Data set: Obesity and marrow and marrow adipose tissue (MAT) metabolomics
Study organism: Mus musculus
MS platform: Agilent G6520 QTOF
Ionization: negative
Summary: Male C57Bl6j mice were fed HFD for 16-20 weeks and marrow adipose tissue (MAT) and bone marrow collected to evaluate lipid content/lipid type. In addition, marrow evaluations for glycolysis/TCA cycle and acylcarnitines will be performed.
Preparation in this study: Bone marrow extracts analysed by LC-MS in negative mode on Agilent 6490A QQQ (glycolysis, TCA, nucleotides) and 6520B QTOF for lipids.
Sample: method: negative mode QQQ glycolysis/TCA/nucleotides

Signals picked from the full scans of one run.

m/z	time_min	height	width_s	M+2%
297.748	10.50	2.0e3	18	-
826.683	10.50	1.6e3	35	-
530.736	10.50	1.0e3	69	-
508.779	10.52	2.8e3	157	-
787.683	10.52	1.0e3	13	-
526.745	10.53	1.6e3	170	-
296.847	10.53	1.6e3	78	-
634.708	10.53	1.4e3	69	-
844.643	10.53	1.1e3	37	-
838.669	10.53	1.1e3	29	-
636.704	10.53	1.0e3	42	-
830.680	10.53	1.0e3	9	-
460.818	10.57	2.2e3	10	-
1154.562	10.57	1.7e3	8	-
646.800	10.57	1.2e3	9	-
581.509	10.57	1.1e3	8	-
296.238	10.58	3.8e3	22	-
224.939	10.58	1.2e3	10	-
846.634	10.58	1.2e3	12	-
561.481	10.58	1.0e3	5	-
269.630	10.62	1.3e3	10	-
307.119	10.62	1.2e3	33	-
282.255	10.63	1.1e3	22	-
245.069	10.65	2.2e3	15	-
516.860	10.65	1.4e3	6	-
392.938	10.67	2.4e3	6	-
376.229	10.68	1.5e3	14	-
533.450	10.68	1.0e3	11	-
460.830	10.70	1.3e3	6	-
576.760	10.73	1.4e3	5	-
194.048	10.75	3.1e3	11	-
547.440	10.75	1.9e3	63	-
186.989	10.75	1.7e3	23	-
292.991	10.75	1.6e3	27	-
656.838	10.75	1.5e3	9	-
493.395	10.75	1.2e3	11	-
608.818	10.75	1.1e3	10	-
762.807	10.75	1.1e3	4	-
858.726	10.75	1.0e3	10	-
306.924	10.76	1.9e3	23	-
564.831	10.76	1.9e3	10	-
604.817	10.76	1.7e3	17	-
326.905	10.76	1.2e3	28	-
362.890	10.76	1.1e3	17	-
517.399	10.76	1.0e3	12	-
304.931	10.78	3.8e3	27	-
228.995	10.78	3.3e3	27	-
250.981	10.78	2.5e3	25	-
379.016	10.78	2.4e3	19	-
516.872	10.78	2.0e3	8	-
634.842	10.78	1.8e3	16	-
182.033	10.78	1.6e3	23	-
468.859	10.78	1.6e3	17	-
646.817	10.78	1.2e3	14	-
612.925	10.78	1.2e3	10	-
692.824	10.78	1.1e3	20	-
558.788	10.78	1.1e3	7	-
412.894	10.78	1.0e3	20	-
400.996	10.80	3.4e3	15	-
294.966	10.80	2.9e3	25	-
290.972	10.80	2.2e3	23	-
386.862	10.80	2.2e3	47	-
164.999	10.80	2.1e3	7	-
414.992	10.80	2.0e3	20	-
308.937	10.80	1.9e3	24	-
400.927	10.80	1.8e3	21	-
846.774	10.80	1.5e3	24	-
586.837	10.80	1.3e3	7	-
740.805	10.80	1.2e3	12	-
470.858	10.80	1.0e3	13	-
125.021	10.80	1.0e3	13	-
392.936	10.81	2.1e3	34	-
550.856	10.81	1.7e3	24	-
540.438	10.81	1.5e3	25	-
652.806	10.81	1.0e3	8	-
226.979	10.83	3.0e3	24	-
528.880	10.83	1.5e3	7	-
480.920	10.83	1.4e3	10	-
386.938	10.83	1.2e3	27	-
119.034	10.83	1.0e3	30	-
268.942	10.85	4.1e3	23	-
622.817	10.85	1.5e3	10	-
169.025	10.86	2.5e3	23	-
96.022	10.86	1.5e3	22	-
190.007	10.86	1.2e3	26	-
592.465	10.86	1.1e3	14	-
272.011	10.88	1.2e3	19	-
516.863	10.90	1.8e3	11	-
540.862	10.90	1.6e3	4	-
434.950	10.90	1.2e3	6	-
495.413	10.90	1.0e3	10	-
498.835	10.91	1.8e3	8	-
468.852	10.91	1.3e3	14	-
682.764	10.91	1.0e3	9	-
518.792	10.95	1.9e3	20	-
410.986	10.95	1.2e3	29	-
224.933	10.96	1.2e3	16	-
362.895	10.96	1.2e3	12	-
646.809	10.96	1.1e3	12	-
523.430	10.96	1.0e3	41	-
556.789	10.98	1.5e3	8	-
434.946	10.98	1.2e3	25	-
610.827	10.98	1.0e3	13	-
320.890	11.00	1.5e3	87	-
482.873	11.00	1.2e3	34	-
322.890	11.00	1.1e3	22	-
470.852	11.00	1.0e3	17	-
164.992	11.01	1.6e3	9	-
506.837	11.01	1.5e3	32	-
223.020	11.01	1.2e3	9	-
492.831	11.03	1.6e3	29	-
517.398	11.03	1.4e3	8	-
282.254	11.03	1.2e3	48	-
578.487	11.03	1.0e3	6	-
498.824	11.05	2.0e3	37	-
576.755	11.05	1.6e3	18	-
344.933	11.05	1.6e3	41	-
444.822	11.05	1.1e3	38	-
568.740	11.06	1.2e3	27	-
816.714	11.06	1.1e3	30	-
268.937	11.10	2.3e3	9	-
597.502	11.10	1.3e3	32	-
834.698	11.10	1.2e3	15	-
440.863	11.11	1.5e3	37	-
720.711	11.11	1.1e3	41	-
612.808	11.13	1.5e3	24	-
304.936	11.15	2.5e3	27	-
422.775	11.15	1.9e3	89	-
510.774	11.15	1.8e3	35	-
622.756	11.15	1.6e3	36	-
662.754	11.15	1.5e3	23	-
578.490	11.15	1.1e3	53	-
492.826	11.16	1.3e3	30	-
224.935	11.16	1.1e3	22	-
388.859	11.16	1.0e3	32	-
586.700	11.16	1.0e3	41	-
376.909	11.18	2.0e3	25	-
576.747	11.18	1.8e3	37	-
569.475	11.18	1.2e3	33	-
520.730	11.18	1.1e3	9	-
634.703	11.18	1.1e3	6	-
826.677	11.18	1.1e3	29	-
428.855	11.18	1.1e3	14	-
470.782	11.20	2.5e3	58	-
298.843	11.20	1.9e3	137	-
558.781	11.20	1.4e3	47	-
223.021	11.20	1.3e3	36	-
616.741	11.20	1.3e3	29	-
450.890	11.20	1.1e3	7	-
722.707	11.20	1.1e3	29	-
682.720	11.20	1.1e3	12	-
264.931	11.20	1.0e3	15	-
604.792	11.21	1.7e3	30	-
198.966	11.21	1.2e3	36	-
480.734	11.21	1.1e3	84	-
521.424	11.26	4.6e3	42	-
556.782	11.26	2.0e3	25	-
420.777	11.26	1.5e3	108	-
710.756	11.28	1.7e3	48	-
579.489	11.28	1.2e3	20	-
670.760	11.28	1.1e3	20	-
516.790	11.30	2.4e3	26	-
528.740	11.30	1.8e3	31	-
564.795	11.31	1.7e3	21	-
728.721	11.31	1.4e3	29	-
505.424	11.31	1.3e3	10	-
576.475	11.31	1.3e3	38	-
634.710	11.31	1.2e3	22	-
189.042	11.33	2.6e3	26	-
662.749	11.33	1.6e3	26	-
574.756	11.34	2.0e3	29	-
462.769	11.34	1.7e3	142	-
131.084	11.36	3.6e3	42	-
615.464	11.36	2.2e3	67	-
568.735	11.36	1.3e3	32	-
664.749	11.36	1.3e3	38	-
268.929	11.36	1.1e3	7	-
505.428	11.38	1.3e3	46	-
200.891	11.39	3.5e3	153	-
720.899	11.39	3.1e3	14	-
834.686	11.39	1.1e3	23	-
460.803	11.41	1.3e3	12	-
616.467	11.41	1.1e3	62	-
680.714	11.43	1.4e3	10	-
567.466	11.44	2.6e3	41	-
511.401	11.44	2.0e3	56	-
520.732	11.44	1.2e3	32	-
571.440	11.46	1.2e3	44	-
768.713	11.46	1.0e3	22	-
296.847	11.48	1.6e3	69	-
460.772	11.48	1.3e3	20	-
632.711	11.48	1.1e3	42	-
612.797	11.48	1.1e3	21	-
520.412	11.49	1.8e3	81	-
574.750	11.49	1.5e3	24	-
295.228	11.49	1.1e3	16	-
589.453	11.51	1.6e3	36	-
119.030	11.51	1.0e3	10	-
238.581	11.53	4.5e3	30	-
239.083	11.53	3.8e3	34	-
504.416	11.53	1.2e3	37	-
366.810	11.53	1.0e3	7	-
592.470	11.54	4.4e3	35	-
198.966	11.54	1.1e3	28	-
253.222	11.54	1.0e3	10	-
314.812	11.58	1.4e3	62	-
295.231	11.58	1.4e3	20	-
471.352	11.58	1.3e3	17	-
568.471	11.58	1.1e3	34	-
239.586	11.58	1.0e3	26	-
613.453	11.59	1.1e3	19	-
156.963	11.59	1.0e3	13	-
540.437	11.63	2.3e3	78	-
249.978	11.63	1.2e3	24	-
611.487	11.63	1.0e3	26	-
258.850	11.64	4.3e3	114	-
227.103	11.64	2.1e3	33	-
316.810	11.64	1.5e3	72	-
357.029	11.64	1.0e3	25	-
362.815	11.66	1.8e3	9	-
185.093	11.66	1.5e3	28	-
368.978	11.66	1.4e3	36	-
279.616	11.68	2.6e3	17	-
205.055	11.68	2.3e3	30	-
285.944	11.68	1.1e3	8	-
267.093	11.69	1.6e3	25	-
349.018	11.69	1.2e3	32	-
518.397	11.71	1.9e3	33	-
288.896	11.71	1.4e3	9	-
406.973	11.71	1.1e3	22	-
472.945	11.71	1.1e3	24	-
241.220	11.71	1.0e3	30	-
459.348	11.73	1.6e3	16	-
250.837	11.73	1.6e3	84	-
366.982	11.73	1.2e3	29	-
167.079	11.74	1.6e3	33	-
333.066	11.74	1.1e3	21	-
309.025	11.74	1.0e3	14	-
503.413	11.78	2.9e3	57	-
917.486	11.81	1.9e3	13	-
461.364	11.81	1.6e3	7	-
248.840	11.81	1.4e3	56	-
450.821	11.81	1.1e3	18	-
475.382	11.83	3.7e3	36	-
533.388	11.86	1.5e3	82	-
286.970	11.86	1.4e3	22	-
222.164	11.88	2.5e3	10	-
595.484	11.88	1.6e3	9	-
529.427	11.89	1.6e3	26	-
477.395	11.91	1.8e3	42	-
471.348	11.94	1.4e3	33	-
471.351	11.96	1.3e3	20	-
464.353	11.96	1.2e3	16	-
565.451	11.97	1.9e3	51	-
211.972	12.01	1.3e3	13	-
119.035	12.01	1.1e3	37	-
545.423	12.02	2.2e3	16	-
280.623	12.04	3.9e3	14	-
154.014	12.04	1.7e3	13	-
468.374	12.04	1.2e3	8	-
232.061	12.06	1.3e3	19	-
228.046	12.06	1.0e3	9	-
474.958	12.07	1.2e3	13	-
248.839	12.09	1.3e3	26	-
515.377	12.11	1.7e3	46	-
461.340	12.11	1.6e3	13	-
469.345	12.12	1.4e3	20	-
467.369	12.14	4.4e3	17	-
469.339	12.14	1.8e3	9	-
529.304	12.14	1.0e3	4	-
453.390	12.16	1.6e3	10	-
447.872	12.16	1.5e3	23	-
468.363	12.16	1.4e3	7	-
437.916	12.16	1.1e3	17	-
273.994	12.17	2.4e3	18	-
313.986	12.17	1.7e3	13	-
466.363	12.17	1.7e3	12	-
391.910	12.17	1.3e3	23	-
429.905	12.17	1.2e3	30	-
239.087	12.17	1.2e3	11	-
325.937	12.17	1.0e3	22	-
433.333	12.19	3.3e3	17	-
474.964	12.19	3.0e3	12	-
265.984	12.19	2.7e3	20	-
476.963	12.19	1.9e3	13	-
523.436	12.19	1.4e3	37	-
290.026	12.19	1.4e3	16	-
561.416	12.19	1.2e3	52	-
477.386	12.19	1.2e3	8	-
456.998	12.19	1.1e3	14	-
341.907	12.21	2.5e3	19	-
343.903	12.21	2.5e3	17	-
550.064	12.21	2.3e3	9	-
389.912	12.21	2.0e3	30	-
228.048	12.21	2.0e3	11	-
608.023	12.21	1.8e3	8	-
323.942	12.21	1.7e3	26	-
353.038	12.21	1.6e3	10	-
268.205	12.21	1.6e3	7	-
487.316	12.21	1.3e3	8	-
206.003	12.22	4.4e3	17	-
451.373	12.22	2.8e3	26	-
331.952	12.22	2.2e3	22	-
528.083	12.22	2.0e3	9	-
534.921	12.22	1.2e3	14	-
665.981	12.22	1.2e3	11	-
591.461	12.22	1.2e3	11	-
267.980	12.22	1.1e3	14	-
559.402	12.24	2.6e3	33	-
375.021	12.24	2.2e3	9	-
371.947	12.24	1.9e3	20	-
241.962	12.24	1.9e3	15	-
232.926	12.24	1.5e3	108	-
432.979	12.24	1.5e3	12	-
492.379	12.24	1.4e3	24	-
532.925	12.24	1.4e3	14	-
449.869	12.24	1.3e3	14	-
307.992	12.24	1.1e3	16	-
514.956	12.24	1.1e3	13	-
437.919	12.24	1.0e3	10	-
208.022	12.26	2.0e3	19	-
490.939	12.26	1.1e3	12	-
347.926	12.26	1.0e3	12	-
247.042	12.27	2.9e3	105	-
431.320	12.27	2.6e3	17	-
399.866	12.27	1.2e3	26	-
130.088	12.29	1.2e3	94	-
299.923	12.29	1.1e3	14	-
217.032	12.31	2.7e3	11	-
187.009	12.31	1.1e3	13	-
260.025	12.32	2.8e3	15	-
461.328	12.32	1.7e3	11	-
437.348	12.32	1.3e3	12	-
152.885	12.32	1.3e3	29	-
252.836	12.32	1.0e3	21	-
268.208	12.34	1.4e3	5	-
150.888	12.37	1.5e3	28	-
439.349	12.37	1.4e3	20	-
253.042	12.39	3.0e3	12	-
351.167	12.39	2.5e3	15	-
248.839	12.39	1.2e3	11	-
298.848	12.39	1.1e3	13	-
471.113	12.41	1.3e3	10	-
392.863	12.41	1.1e3	17	-
422.775	12.41	1.0e3	20	-
449.135	12.42	2.5e3	14	-
244.060	12.42	1.6e3	15	-
260.852	12.42	1.2e3	12	-
509.388	12.44	2.5e3	30	-
262.930	12.44	1.5e3	11	-
254.043	12.44	1.3e3	15	-
469.365	12.46	2.1e3	6	-
314.817	12.46	1.4e3	28	-
296.857	12.46	1.2e3	20	-
478.743	12.46	1.2e3	17	-
176.046	12.47	1.1e3	17	-
526.745	12.47	1.0e3	13	-
408.833	12.47	1.0e3	18	-
487.093	12.49	1.0e3	16	-
286.907	12.51	2.4e3	21	-
399.330	12.51	2.2e3	16	-
444.322	12.51	1.3e3	44	-
591.463	12.51	1.2e3	6	-
468.785	12.51	1.2e3	13	-
233.185	12.52	2.2e3	16	-
244.906	12.52	1.7e3	15	-
547.321	12.52	1.1e3	17	-
438.748	12.52	1.0e3	7	-
489.360	12.54	4.1e3	52	-
322.831	12.54	1.7e3	42	-
439.354	12.56	2.4e3	8	-
362.823	12.56	1.9e3	31	-
505.345	12.56	1.5e3	10	-
154.947	12.56	1.4e3	69	-
443.320	12.57	3.4e3	46	-
426.799	12.57	1.4e3	24	-
216.864	12.57	1.1e3	11	-
484.375	12.57	1.1e3	41	-
535.404	12.59	3.4e3	57	-
466.365	12.59	3.2e3	21	-
484.763	12.59	1.5e3	29	-
436.758	12.59	1.4e3	28	-
142.022	12.59	1.1e3	37	-
455.339	12.59	1.1e3	8	-
418.788	12.59	1.0e3	21	-
486.754	12.59	1.0e3	23	-
511.403	12.61	2.5e3	12	-
420.784	12.61	1.4e3	21	-
294.901	12.61	1.4e3	7	-
376.800	12.61	1.1e3	14	-
437.336	12.62	2.9e3	39	-
411.349	12.62	1.7e3	28	-
439.346	12.64	3.4e3	18	-
483.371	12.64	2.9e3	25	-
481.356	12.64	2.8e3	21	-
320.837	12.64	2.6e3	77	-
485.382	12.64	2.3e3	10	-
453.358	12.64	2.2e3	19	-
457.353	12.64	1.9e3	12	-
451.363	12.64	1.9e3	13	-
